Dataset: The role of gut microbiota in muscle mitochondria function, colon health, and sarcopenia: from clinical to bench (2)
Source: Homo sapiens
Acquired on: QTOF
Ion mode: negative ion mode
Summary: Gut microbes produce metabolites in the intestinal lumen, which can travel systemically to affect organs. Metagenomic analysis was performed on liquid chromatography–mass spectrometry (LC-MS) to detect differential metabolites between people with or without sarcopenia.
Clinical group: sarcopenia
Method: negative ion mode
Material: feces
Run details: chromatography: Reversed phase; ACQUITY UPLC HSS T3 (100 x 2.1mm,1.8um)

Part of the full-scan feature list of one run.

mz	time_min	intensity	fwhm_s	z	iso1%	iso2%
221.024	1.03	3.6e2	4	-	-	-
103.977	1.03	3.5e2	3	-	-	-
179.014	1.03	3.4e2	5	-	-	-
130.052	1.04	4.8e2	6	-	-	-
232.975	1.04	4.4e2	10	-	-	-
184.071	1.06	1.6e3	8	-	-	-
140.083	1.06	1.2e3	9	-	-	-
132.030	1.06	9.9e2	13	-	-	-
78.960	1.06	9.0e2	38	-	-	-
225.931	1.06	4.4e2	3	-	-	-
244.093	1.06	4.5e2	6	-	-	-
201.889	1.06	4.4e2	3	-	-	-
224.068	1.06	2.8e2	2	-	-	-
393.893	1.07	3.3e2	11	-	-	-
203.104	1.08	1.0e3	2	-	-	-
110.984	1.08	2.8e2	12	-	-	-
143.865	1.09	1.7e3	4	-	-	-
255.822	1.09	1.6e3	2	-	-	-
257.819	1.09	1.5e3	2	-	-	-
164.836	1.09	1.4e3	2	-	-	-
125.874	1.09	1.3e3	3	-	-	-
127.871	1.09	9.1e2	3	-	-	-
177.845	1.09	5.8e2	2	-	-	-
259.816	1.09	5.1e2	2	-	-	-
122.894	1.09	5.0e2	2	-	-	-
187.109	1.10	1.6e3	4	-	-	-
201.124	1.10	1.2e3	3	-	-	-
209.948	1.10	9.0e2	3	-	-	-
230.114	1.10	5.0e2	3	-	-	-
267.145	1.10	3.0e2	4	-	-	-
983.992	1.11	3.0e2	4	-	-	-
173.093	1.11	1.3e3	3	-	-	-
290.087	1.11	5.2e2	7	-	-	-
435.127	1.11	4.7e2	3	-	-	-
197.068	1.11	4.2e2	2	-	-	-
113.025	1.11	3.7e2	7	-	-	-
315.204	1.11	3.3e2	3	-	-	-
183.016	1.12	1.8e3	2	-	-	-
167.021	1.12	1.6e3	2	-	-	-
144.066	1.12	1.4e3	3	-	-	-
